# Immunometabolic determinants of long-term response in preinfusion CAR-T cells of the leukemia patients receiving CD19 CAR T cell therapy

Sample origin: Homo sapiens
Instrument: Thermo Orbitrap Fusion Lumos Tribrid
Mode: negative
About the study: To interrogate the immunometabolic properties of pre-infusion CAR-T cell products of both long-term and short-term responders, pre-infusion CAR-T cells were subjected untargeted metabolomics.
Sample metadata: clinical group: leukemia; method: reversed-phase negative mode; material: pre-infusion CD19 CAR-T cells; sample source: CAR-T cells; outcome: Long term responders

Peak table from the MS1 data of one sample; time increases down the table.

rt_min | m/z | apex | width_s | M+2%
7.90 | 329.0234 | 7.7e4 | 55 | -
7.91 | 341.0235 | 9.8e4 | 47 | -
7.92 | 370.9954 | 2.9e5 | 52 | -
7.92 | 350.9894 | 2.6e5 | 47 | -
7.92 | 281.0030 | 2.1e5 | 51 | -
7.92 | 321.0171 | 1.8e5 | 73 | -
7.92 | 389.0235 | 1.3e5 | 55 | -
7.92 | 270.9817 | 1.2e5 | 46 | -
7.92 | 258.0526 | 1.1e5 | 3 | -
7.92 | 443.0533 | 7.7e4 | 24 | -
7.92 | 118.9244 | 5.7e4 | 6 | -
7.92 | 537.0396 | 5.4e4 | 29 | -
7.92 | 553.0137 | 5.3e4 | 5 | -
7.93 | 256.0216 | 3.3e5 | 7 | -
7.94 | 190.9290 | 3.5e5 | 30 | -
7.94 | 343.0012 | 2.9e5 | 36 | -
7.94 | 573.0206 | 6.7e4 | 24 | -
7.96 | 301.0283 | 6.9e4 | 2 | -
7.96 | 591.0492 | 5.3e4 | 7 | -
7.97 | 413.0425 | 1.2e5 | 48 | -
7.99 | 308.9800 | 5.1e4 | 5 | -
8.00 | 363.0078 | 2.6e5 | 77 | -
8.00 | 377.0049 | 2.5e5 | 64 | -
8.00 | 202.0298 | 1.9e5 | 6 | -
8.00 | 202.0368 | 1.5e5 | 10 | -
8.00 | 320.9800 | 7.9e4 | 25 | -
8.00 | 346.9769 | 6.0e4 | 9 | -
8.00 | 569.0258 | 5.1e4 | 5 | -
8.02 | 202.0549 | 3.6e5 | 5 | -
8.02 | 375.0077 | 2.9e5 | 41 | -
8.02 | 565.0333 | 7.2e4 | 29 | -
8.02 | 187.0983 | 5.1e4 | 37 | -
8.04 | 355.0011 | 3.6e5 | 36 | -
8.04 | 202.0422 | 2.8e5 | 3 | -
8.04 | 336.9735 | 7.7e4 | 13 | -
8.05 | 513.0567 | 6.0e4 | 3 | -
8.06 | 359.0327 | 8.4e4 | 44 | -
8.06 | 233.1547 | 8.2e4 | 66 | -
8.06 | 257.0035 | 7.5e4 | 3 | -
8.07 | 431.1849 | 3.1e5 | 3 | -
8.08 | 380.9804 | 8.6e4 | 27 | -
8.08 | 447.0649 | 8.1e4 | 19 | -
8.08 | 541.0519 | 7.6e4 | 33 | -
8.08 | 208.9838 | 7.0e4 | 8 | -
8.08 | 382.9958 | 2.5e5 | 62 | -
8.08 | 431.0331 | 2.0e5 | 51 | -
8.08 | 349.0107 | 2.0e5 | 61 | -
8.08 | 271.1920 | 1.9e5 | 3 | -
8.08 | 433.0488 | 1.7e5 | 32 | -
8.08 | 313.2393 | 1.2e5 | 7 | -
8.08 | 431.0525 | 6.5e4 | 27 | -
8.08 | 204.9879 | 5.2e4 | 5 | -
8.09 | 417.0176 | 3.3e5 | 56 | -
8.09 | 415.0023 | 3.2e5 | 51 | -
8.09 | 419.0332 | 2.9e5 | 52 | -
8.09 | 394.9958 | 2.9e5 | 51 | -
8.09 | 381.0170 | 2.3e5 | 48 | -
8.09 | 427.0211 | 2.1e5 | 58 | -
8.09 | 362.9894 | 1.8e5 | 53 | -
8.09 | 369.0166 | 1.7e5 | 58 | -
8.09 | 313.0097 | 1.7e5 | 63 | -
8.09 | 429.0371 | 1.6e5 | 65 | -
8.09 | 343.0198 | 1.6e5 | 60 | -
8.09 | 421.0299 | 1.6e5 | 31 | -
8.09 | 391.0206 | 1.5e5 | 55 | -
8.09 | 266.9873 | 1.4e5 | 69 | -
8.09 | 461.0441 | 1.4e5 | 48 | -
8.09 | 383.0323 | 1.1e5 | 40 | -
8.09 | 194.9250 | 6.8e4 | 12 | -
8.09 | 357.0358 | 6.0e4 | 22 | -
8.09 | 553.0330 | 5.1e4 | 4 | -
8.10 | 285.2077 | 2.6e5 | 3 | -
8.10 | 401.0231 | 2.0e5 | 34 | -
8.10 | 206.9873 | 6.7e4 | 6 | -
8.11 | 293.1765 | 2.2e5 | 3 | -
8.12 | 411.0468 | 6.9e4 | 8 | -
8.12 | 503.0534 | 6.5e4 | 5 | -
8.12 | 475.0593 | 5.8e4 | 14 | -
8.13 | 401.0055 | 3.3e5 | 73 | -
8.13 | 202.0318 | 2.4e5 | 7 | -
8.13 | 345.0164 | 1.9e5 | 63 | -
8.13 | 392.9809 | 1.2e5 | 17 | -
8.13 | 145.0510 | 1.1e5 | 120 | -
8.13 | 202.1389 | 1.0e5 | 6 | -
8.13 | 505.0506 | 9.0e4 | 24 | -
8.13 | 591.0497 | 7.2e4 | 7 | -
8.13 | 599.0358 | 5.6e4 | 5 | -
8.15 | 178.2919 | 1.6e5 | 2 | -
8.16 | 395.0145 | 2.4e5 | 63 | -
8.16 | 375.0262 | 1.4e5 | 60 | -
8.16 | 449.0434 | 1.3e5 | 53 | -
8.16 | 457.0494 | 8.6e4 | 24 | -
8.16 | 565.0325 | 8.3e4 | 10 | -
8.16 | 118.9250 | 6.6e4 | 3 | -
8.16 | 405.0360 | 6.6e4 | 30 | -
8.17 | 205.0090 | 6.7e4 | 6 | -
8.18 | 358.9954 | 3.7e5 | 61 | -
8.18 | 361.0107 | 3.2e5 | 67 | -
8.18 | 397.0113 | 2.9e5 | 62 | -
8.18 | 432.9930 | 2.5e5 | 42 | -
8.18 | 393.0174 | 2.3e5 | 65 | -
8.18 | 191.1081 | 2.2e5 | 88 | -
8.18 | 413.0238 | 2.1e5 | 51 | -
8.18 | 420.9930 | 2.0e5 | 44 | -
8.18 | 400.9866 | 1.5e5 | 51 | -
8.18 | 363.0261 | 1.2e5 | 57 | -
8.18 | 609.0389 | 1.1e5 | 13 | -
8.18 | 513.0566 | 8.0e4 | 11 | -
8.18 | 603.0486 | 8.0e4 | 8 | -
8.18 | 404.9809 | 6.1e4 | 6 | -
8.19 | 399.0080 | 3.2e5 | 69 | -
8.19 | 419.0142 | 2.8e5 | 47 | -
8.19 | 334.9950 | 2.8e5 | 57 | -
8.19 | 380.9989 | 2.7e5 | 63 | -
8.19 | 413.0055 | 2.7e5 | 69 | -
8.19 | 329.0040 | 2.7e5 | 52 | -
8.19 | 409.0115 | 2.4e5 | 54 | -
8.19 | 387.0078 | 2.3e5 | 55 | -
8.19 | 340.9855 | 2.3e5 | 31 | -
8.19 | 286.9936 | 2.2e5 | 52 | -
8.19 | 407.0144 | 2.2e5 | 54 | -
8.19 | 386.9902 | 2.0e5 | 69 | -
8.19 | 311.1869 | 1.9e5 | 3 | -
8.19 | 360.9924 | 1.9e5 | 52 | -
8.19 | 356.9801 | 1.7e5 | 5 | -
8.19 | 409.0303 | 1.3e5 | 58 | -
8.19 | 395.0327 | 1.2e5 | 40 | -
8.19 | 435.0454 | 8.5e4 | 23 | -
8.19 | 344.9798 | 7.1e4 | 6 | -
8.19 | 116.9960 | 5.3e4 | 4 | -
8.20 | 188.9981 | 7.2e4 | 12 | -
8.20 | 591.0283 | 5.2e4 | 5 | -
8.21 | 320.9793 | 1.2e5 | 12 | -
8.22 | 372.9919 | 2.9e5 | 24 | -
8.22 | 352.9860 | 1.7e5 | 38 | -
8.22 | 245.0043 | 6.9e4 | 2 | -
8.22 | 463.0402 | 1.6e5 | 46 | -
8.22 | 377.0234 | 1.4e5 | 70 | -
8.22 | 407.0331 | 1.2e5 | 55 | -
8.22 | 248.0803 | 1.1e5 | 20 | -
8.22 | 416.9815 | 7.7e4 | 29 | -
8.22 | 309.0167 | 6.0e4 | 4 | -
8.23 | 201.9990 | 2.1e5 | 4 | -
8.23 | 368.9800 | 1.1e5 | 44 | -
8.24 | 429.0178 | 2.7e5 | 57 | -
8.24 | 435.0275 | 2.4e5 | 62 | -
8.24 | 459.0275 | 2.0e5 | 51 | -
8.24 | 411.0270 | 1.7e5 | 58 | -
8.24 | 433.0297 | 1.7e5 | 51 | -
8.24 | 443.0336 | 1.4e5 | 58 | -
8.24 | 487.0406 | 1.2e5 | 30 | -
8.24 | 378.9841 | 1.0e5 | 41 | -
8.24 | 325.1848 | 7.8e4 | 12 | -
8.24 | 447.0459 | 6.4e4 | 16 | -
8.25 | 202.1149 | 2.9e5 | 4 | -
8.25 | 655.1497 | 1.8e5 | 3 | -
8.25 | 441.0371 | 1.3e5 | 53 | -
8.25 | 481.0500 | 1.1e5 | 37 | -
8.25 | 131.0353 | 1.1e5 | 83 | -
8.25 | 445.0492 | 9.3e4 | 34 | -
8.25 | 474.9835 | 9.3e4 | 10 | -
8.25 | 496.9877 | 9.0e4 | 5 | -
8.25 | 557.0450 | 8.4e4 | 5 | -
8.25 | 519.0472 | 6.4e4 | 5 | -
8.27 | 854.5934 | 8.8e4 | 4 | -
8.27 | 427.0403 | 8.7e4 | 58 | -
8.27 | 518.9901 | 7.2e4 | 3 | -
8.28 | 202.1087 | 3.7e5 | 7 | -
8.28 | 451.0397 | 3.0e5 | 44 | -
8.28 | 453.0185 | 2.9e5 | 63 | -
8.28 | 388.9863 | 1.9e5 | 39 | -
8.28 | 282.9817 | 1.7e5 | 55 | -
8.28 | 161.0460 | 1.1e5 | 86 | -
8.28 | 332.9788 | 8.8e4 | 10 | -
8.28 | 118.9253 | 7.9e4 | 9 | -
8.28 | 591.0489 | 7.6e4 | 7 | -
8.28 | 405.0348 | 6.3e4 | 4 | -
8.29 | 199.0218 | 1.1e5 | 10 | -
8.29 | 137.0359 | 7.5e4 | 12 | -
8.29 | 541.0511 | 6.2e4 | 3 | -
8.31 | 392.9991 | 2.6e5 | 51 | -
8.31 | 439.0205 | 2.2e5 | 38 | -
8.31 | 455.0340 | 1.3e5 | 53 | -
8.31 | 178.9940 | 7.3e4 | 6 | -
8.32 | 222.9998 | 9.1e4 | 7 | -
8.32 | 188.9981 | 7.3e4 | 6 | -
8.32 | 235.0001 | 6.8e4 | 6 | -
8.32 | 294.9818 | 6.2e4 | 3 | -
8.33 | 201.9996 | 2.1e5 | 4 | -
8.33 | 605.0253 | 7.5e4 | 8 | -
8.33 | 337.0298 | 6.6e4 | 4 | -
8.33 | 528.9931 | 6.5e4 | 5 | -
8.34 | 621.0394 | 7.9e4 | 6 | -
8.35 | 404.9989 | 2.2e5 | 55 | -
8.35 | 313.2396 | 6.7e4 | 7 | -
8.36 | 117.0196 | 1.2e5 | 134 | -
8.36 | 473.0433 | 1.2e5 | 42 | -
8.36 | 250.9954 | 7.7e4 | 7 | -
8.37 | 320.9794 | 7.7e4 | 5 | -
8.38 | 285.2077 | 2.4e5 | 4 | -
8.38 | 569.0058 | 1.0e5 | 5 | -
8.38 | 581.0056 | 8.4e4 | 8 | -
8.39 | 808.3133 | 2.9e5 | 5 | -
8.39 | 440.9989 | 2.8e5 | 82 | -
8.39 | 202.1207 | 1.6e5 | 3 | -
8.39 | 549.0382 | 1.5e5 | 47 | -
8.39 | 238.9949 | 1.1e5 | 11 | -
8.39 | 415.0392 | 1.0e5 | 38 | -
8.39 | 242.9874 | 8.7e4 | 3 | -
8.39 | 186.9996 | 7.8e4 | 5 | -
8.40 | 376.9861 | 2.0e5 | 40 | -
8.40 | 202.1277 | 1.4e5 | 10 | -
8.40 | 255.0061 | 8.8e4 | 6 | -
8.40 | 597.0582 | 8.7e4 | 6 | -
8.40 | 233.1546 | 8.5e4 | 5 | -
8.42 | 517.0496 | 8.0e4 | 14 | -
8.42 | 469.0302 | 3.9e5 | 55 | -
8.42 | 441.0181 | 2.4e5 | 33 | -
8.42 | 533.0060 | 2.2e5 | 45 | -
8.42 | 535.0022 | 2.1e5 | 34 | -
8.42 | 523.0409 | 1.5e5 | 36 | -
8.42 | 506.9894 | 1.5e5 | 34 | -
8.42 | 573.0379 | 1.4e5 | 35 | -
8.42 | 625.0513 | 1.3e5 | 5 | -
8.42 | 465.0555 | 1.2e5 | 40 | -
8.42 | 535.0406 | 1.2e5 | 30 | -
8.42 | 647.0163 | 1.2e5 | 14 | -
8.42 | 513.0564 | 1.0e5 | 3 | -
8.42 | 497.0435 | 8.8e4 | 16 | -
8.42 | 603.0487 | 8.0e4 | 6 | -
8.42 | 545.0634 | 7.5e4 | 7 | -
8.42 | 185.0034 | 7.1e4 | 9 | -
8.43 | 473.0052 | 4.0e5 | 33 | -
8.43 | 487.0209 | 3.9e5 | 65 | -
8.43 | 231.9320 | 3.9e5 | 25 | -
8.43 | 433.0120 | 3.8e5 | 67 | -
8.43 | 465.0183 | 3.4e5 | 65 | -
8.43 | 416.9991 | 3.2e5 | 41 | -
8.43 | 411.0081 | 3.1e5 | 60 | -
8.43 | 457.0117 | 2.9e5 | 38 | -
8.43 | 471.0088 | 2.9e5 | 65 | -
8.43 | 463.0027 | 2.8e5 | 55 | -
8.43 | 421.0121 | 2.8e5 | 82 | -
8.43 | 529.0313 | 2.7e5 | 42 | -
8.43 | 447.0279 | 2.7e5 | 61 | -
8.43 | 403.0211 | 2.7e5 | 70 | -
8.43 | 477.0182 | 2.6e5 | 48 | -
8.43 | 511.0212 | 2.6e5 | 33 | -
8.43 | 479.0343 | 2.5e5 | 46 | -
8.43 | 476.9993 | 2.3e5 | 34 | -
8.43 | 503.0156 | 2.3e5 | 60 | -
8.43 | 459.0090 | 2.3e5 | 40 | -
8.43 | 468.9929 | 2.3e5 | 42 | -
8.43 | 808.2861 | 2.2e5 | 10 | -
8.43 | 535.0221 | 2.2e5 | 47 | -
8.43 | 146.9390 | 2.1e5 | 14 | -
8.43 | 565.0497 | 2.1e5 | 30 | -
8.43 | 201.0717 | 2.0e5 | 29 | -
8.43 | 398.9902 | 1.9e5 | 55 | -
8.43 | 491.0344 | 1.9e5 | 39 | -
8.43 | 187.9422 | 1.9e5 | 10 | -
8.43 | 483.0275 | 1.8e5 | 41 | -
8.43 | 482.9899 | 1.7e5 | 33 | -
8.43 | 503.0344 | 1.6e5 | 30 | -
8.43 | 643.0420 | 1.6e5 | 14 | -
8.43 | 563.0342 | 1.6e5 | 26 | -
8.43 | 543.0473 | 1.6e5 | 31 | -
8.43 | 515.0337 | 1.4e5 | 34 | -
8.43 | 436.9870 | 1.4e5 | 58 | -
8.43 | 593.0449 | 1.3e5 | 34 | -
8.43 | 448.9871 | 1.3e5 | 56 | -
8.43 | 537.0376 | 1.3e5 | 23 | -
8.43 | 545.0439 | 1.3e5 | 47 | -
8.43 | 581.0446 | 1.3e5 | 29 | -
8.43 | 639.0300 | 1.2e5 | 6 | -
8.43 | 527.0527 | 1.1e5 | 39 | -
8.43 | 815.5562 | 1.0e5 | 6 | -
8.43 | 129.9367 | 1.0e5 | 5 | -
8.43 | 472.9868 | 9.5e4 | 22 | -
8.43 | 485.0431 | 9.5e4 | 24 | -
8.43 | 471.0467 | 9.2e4 | 46 | -
8.43 | 541.0508 | 8.9e4 | 6 | -
8.43 | 496.9871 | 8.8e4 | 7 | -
8.43 | 530.9904 | 8.7e4 | 11 | -
8.44 | 431.0144 | 3.8e5 | 38 | -
8.44 | 505.0118 | 3.7e5 | 51 | -
8.44 | 439.0026 | 3.4e5 | 54 | -
8.44 | 467.0146 | 3.4e5 | 52 | -
8.44 | 447.0085 | 3.3e5 | 43 | -
8.44 | 452.9991 | 3.3e5 | 38 | -
8.44 | 449.0240 | 3.3e5 | 43 | -
8.44 | 804.5779 | 3.2e5 | 28 | -
8.44 | 408.9925 | 3.2e5 | 54 | -
8.44 | 517.0116 | 3.1e5 | 42 | -
8.44 | 403.0018 | 3.1e5 | 61 | -
8.44 | 485.0250 | 3.0e5 | 48 | -
8.44 | 443.0149 | 3.0e5 | 66 | -
8.44 | 445.0119 | 3.0e5 | 45 | -
8.44 | 428.9990 | 3.0e5 | 54 | -
8.44 | 406.9964 | 2.9e5 | 62 | -
8.44 | 501.0368 | 2.9e5 | 49 | -
8.44 | 499.0212 | 2.9e5 | 47 | -
8.44 | 367.0016 | 2.8e5 | 65 | -
8.44 | 469.0115 | 2.8e5 | 45 | -
8.44 | 561.0376 | 2.7e5 | 35 | -
8.44 | 464.9991 | 2.6e5 | 46 | -
8.44 | 507.0088 | 2.5e5 | 37 | -
8.44 | 509.0247 | 2.5e5 | 54 | -
8.44 | 425.0055 | 2.4e5 | 52 | -
8.44 | 481.0304 | 2.4e5 | 49 | -
8.44 | 490.9958 | 2.4e5 | 32 | -
8.44 | 444.9931 | 2.3e5 | 46 | -
8.44 | 533.0434 | 2.2e5 | 43 | -
8.44 | 524.9998 | 2.2e5 | 24 | -
8.44 | 467.0342 | 2.1e5 | 43 | -
8.44 | 425.0240 | 2.1e5 | 60 | -
8.44 | 553.0127 | 2.1e5 | 42 | -
8.44 | 533.0243 | 2.1e5 | 27 | -
8.44 | 519.0088 | 2.1e5 | 35 | -
8.44 | 515.0523 | 2.0e5 | 32 | -
8.44 | 446.9896 | 1.9e5 | 38 | -
8.44 | 445.0311 | 1.8e5 | 64 | -
8.44 | 499.0409 | 1.8e5 | 38 | -
8.44 | 412.9869 | 1.8e5 | 42 | -
8.44 | 390.9835 | 1.8e5 | 14 | -
8.44 | 547.0593 | 1.7e5 | 26 | -
8.44 | 493.0504 | 1.7e5 | 9 | -
8.44 | 527.0349 | 1.7e5 | 61 | -
8.44 | 475.0399 | 1.6e5 | 31 | -
8.44 | 599.0355 | 1.5e5 | 28 | -
8.44 | 575.0543 | 1.5e5 | 26 | -
8.44 | 465.0366 | 1.5e5 | 32 | -
8.44 | 571.0023 | 1.5e5 | 35 | -
8.44 | 423.0270 | 1.5e5 | 58 | -
8.44 | 201.0732 | 1.5e5 | 4 | -
8.44 | 426.9836 | 1.4e5 | 33 | -
8.44 | 497.0617 | 1.3e5 | 38 | -
8.44 | 344.9798 | 1.3e5 | 6 | -
8.44 | 635.0154 | 1.3e5 | 21 | -
8.44 | 603.0291 | 1.3e5 | 20 | -
8.44 | 518.9897 | 1.3e5 | 38 | -
8.44 | 212.9978 | 1.3e5 | 9 | -
8.44 | 462.9842 | 1.3e5 | 40 | -
8.44 | 439.0394 | 1.2e5 | 53 | -
8.44 | 565.0313 | 1.2e5 | 18 | -
8.44 | 460.9868 | 1.2e5 | 52 | -
8.44 | 218.9885 | 1.1e5 | 13 | -
8.44 | 507.0464 | 1.1e5 | 32 | -
8.44 | 474.9832 | 1.0e5 | 26 | -
8.44 | 529.0685 | 9.1e4 | 18 | -
8.44 | 605.0055 | 9.0e4 | 3 | -
8.44 | 555.0473 | 8.6e4 | 38 | -
8.45 | 222.0777 | 1.6e5 | 3 | -
8.45 | 453.0365 | 1.3e5 | 40 | -
8.46 | 430.9960 | 2.6e5 | 61 | -
8.46 | 491.0151 | 2.4e5 | 45 | -
8.46 | 451.0208 | 2.4e5 | 49 | -
8.46 | 688.5492 | 2.2e5 | 29 | -
8.46 | 521.0060 | 2.2e5 | 49 | -
8.46 | 511.0409 | 2.0e5 | 53 | -
8.46 | 442.9962 | 1.9e5 | 45 | -
8.46 | 502.9962 | 1.9e5 | 23 | -
8.46 | 471.0273 | 1.9e5 | 36 | -
8.46 | 450.9834 | 1.5e5 | 33 | -
8.46 | 802.5628 | 1.4e5 | 7 | -
8.46 | 504.9933 | 1.4e5 | 47 | -
8.46 | 854.5934 | 1.2e5 | 37 | -
8.46 | 540.9929 | 1.2e5 | 40 | -
8.46 | 562.9957 | 1.2e5 | 42 | -
8.46 | 229.0096 | 9.7e4 | 59 | -
8.46 | 831.5974 | 9.3e4 | 5 | -
8.46 | 557.0631 | 7.8e4 | 7 | -
8.47 | 463.0216 | 2.6e5 | 39 | -
8.47 | 541.0124 | 1.8e5 | 39 | -
8.47 | 805.5812 | 1.8e5 | 28 | -
8.47 | 210.9994 | 1.0e5 | 18 | -
8.48 | 489.0183 | 2.3e5 | 33 | -
8.48 | 521.0246 | 1.9e5 | 38 | -
8.48 | 539.0157 | 1.8e5 | 41 | -
8.48 | 410.9900 | 1.8e5 | 44 | -
8.48 | 553.0313 | 1.5e5 | 29 | -
8.48 | 603.0090 | 1.2e5 | 38 | -
8.48 | 657.0588 | 9.4e4 | 6 | -
8.48 | 681.0408 | 9.0e4 | 4 | -
8.49 | 483.0091 | 3.2e5 | 66 | -
8.49 | 485.0053 | 3.1e5 | 47 | -
8.49 | 497.0250 | 3.1e5 | 63 | -
8.49 | 515.0153 | 3.0e5 | 58 | -
8.49 | 461.0056 | 3.0e5 | 50 | -
8.49 | 418.9965 | 2.9e5 | 73 | -
8.49 | 519.0273 | 2.9e5 | 56 | -
8.49 | 437.0051 | 2.8e5 | 40 | -
8.49 | 529.0119 | 2.7e5 | 37 | -
8.49 | 479.0151 | 2.7e5 | 50 | -
8.49 | 495.0089 | 2.6e5 | 45 | -
8.49 | 396.9923 | 2.6e5 | 50 | -
8.49 | 427.0023 | 2.5e5 | 54 | -
8.49 | 483.0462 | 2.4e5 | 40 | -
8.49 | 545.0061 | 2.4e5 | 29 | -
8.49 | 499.0028 | 2.3e5 | 31 | -
